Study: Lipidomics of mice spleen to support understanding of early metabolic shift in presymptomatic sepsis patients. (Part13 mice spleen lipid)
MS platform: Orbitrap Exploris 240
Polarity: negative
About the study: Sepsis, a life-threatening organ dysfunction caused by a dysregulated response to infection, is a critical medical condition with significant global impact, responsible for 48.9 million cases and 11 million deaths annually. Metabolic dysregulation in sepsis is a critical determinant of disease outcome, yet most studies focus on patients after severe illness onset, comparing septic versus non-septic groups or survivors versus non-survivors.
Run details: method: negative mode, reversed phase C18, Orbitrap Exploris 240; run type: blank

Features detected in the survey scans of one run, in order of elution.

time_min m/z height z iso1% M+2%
17.67 381.868 2.6e4 - - -
17.68 484.834 2.6e4 - - -
17.69 339.915 3.6e4 - - -
17.69 475.175 3.6e4 - - -
17.69 844.801 3.0e4 - - -
17.69 485.886 2.9e4 - - -
17.69 576.174 2.7e4 - - -
17.69 656.812 2.5e4 - - -
17.69 727.812 2.4e4 - - -
17.70 446.103 2.7e4 - - -
17.70 234.912 2.3e4 - - -
17.72 495.108 2.8e4 - - -
17.72 652.803 2.6e4 - - -
17.72 552.822 2.4e4 - - -
17.73 275.906 2.3e4 - - -
17.74 388.891 2.9e4 - - -
17.75 712.839 2.9e4 - - -
17.75 204.980 2.6e4 - - -
17.76 584.815 2.9e4 - - -
17.77 1102.879 3.0e4 - - -
17.77 574.849 2.6e4 - - -
17.77 322.893 2.3e4 - - -
17.78 850.819 3.3e4 - - -
17.78 637.833 2.7e4 - - -
17.78 314.079 2.5e4 - - -
17.79 355.158 2.6e4 - - -
17.80 517.842 3.0e4 - - -
17.80 225.025 2.3e4 - - -
17.80 757.834 2.3e4 - - -
17.81 798.805 2.8e4 - - -
17.81 495.848 2.7e4 - - -
17.81 543.162 2.4e4 - - -
17.81 525.144 2.4e4 - - -
17.83 803.196 2.7e4 - - -
17.84 720.790 2.5e4 - - -
17.86 730.179 3.5e4 - - -
17.86 328.966 2.4e4 - - -
17.86 562.148 2.3e4 - - -
17.87 727.812 2.4e4 - - -
17.87 655.159 2.3e4 - - -
17.88 453.867 2.6e4 - - -
17.89 656.813 3.0e4 - - -
17.89 387.876 2.8e4 - - -
17.89 779.826 2.7e4 - - -
17.90 427.861 3.2e4 - - -
17.90 666.060 2.5e4 - - -
17.90 535.288 2.3e4 - - -
17.91 453.925 2.9e4 - - -
17.92 644.851 3.2e4 - - -
17.92 699.809 2.3e4 - - -
17.94 725.816 2.3e4 - - -
17.96 424.911 2.5e4 - - -
17.97 850.818 2.4e4 - - -
17.97 250.982 2.3e4 - - -
17.98 484.834 2.8e4 - - -
17.98 698.798 2.6e4 - - -
17.98 227.967 2.3e4 - - -
17.99 558.811 2.4e4 - - -
17.99 642.836 2.3e4 - - -
18.00 611.832 3.0e4 - - -
18.00 355.158 3.0e4 - - -
18.00 515.132 2.5e4 - - -
18.01 495.848 2.7e4 - - -
18.01 203.060 2.4e4 - - -
18.01 789.788 2.4e4 - - -
18.01 322.873 2.3e4 - - -
18.01 297.047 2.3e4 - - -
18.02 656.814 2.7e4 - - -
18.02 692.789 2.4e4 - - -
18.02 494.835 2.3e4 - - -
18.03 394.891 3.0e4 - - -
18.04 315.965 3.0e4 - - -
18.04 437.892 2.4e4 - - -
18.04 517.112 2.3e4 - - -
18.06 353.200 2.9e4 - - -
18.06 208.936 2.7e4 - - -
18.06 462.880 2.5e4 - - -
18.06 228.964 2.4e4 - - -
18.06 232.932 2.4e4 - - -
18.07 803.197 2.6e4 - - -
18.09 495.108 2.5e4 - - -
18.09 571.869 2.3e4 - - -
18.10 659.824 3.0e4 - - -
18.11 556.874 3.2e4 - - -
18.11 383.865 2.5e4 - - -
18.11 597.134 2.5e4 - - -
18.12 705.820 3.2e4 - - -
18.12 340.899 2.7e4 - - -
18.12 337.205 2.6e4 - - -
18.13 1101.879 2.8e4 - - -
18.13 297.047 2.5e4 - - -
18.14 638.824 3.2e4 - - -
18.15 388.891 2.9e4 - - -
18.15 381.868 2.8e4 - - -
18.15 349.911 2.3e4 - - -
18.17 584.815 3.4e4 - - -
18.17 495.849 2.6e4 - - -
18.17 424.910 2.4e4 - - -
18.17 485.911 2.3e4 - - -
18.19 720.790 2.9e4 - - -
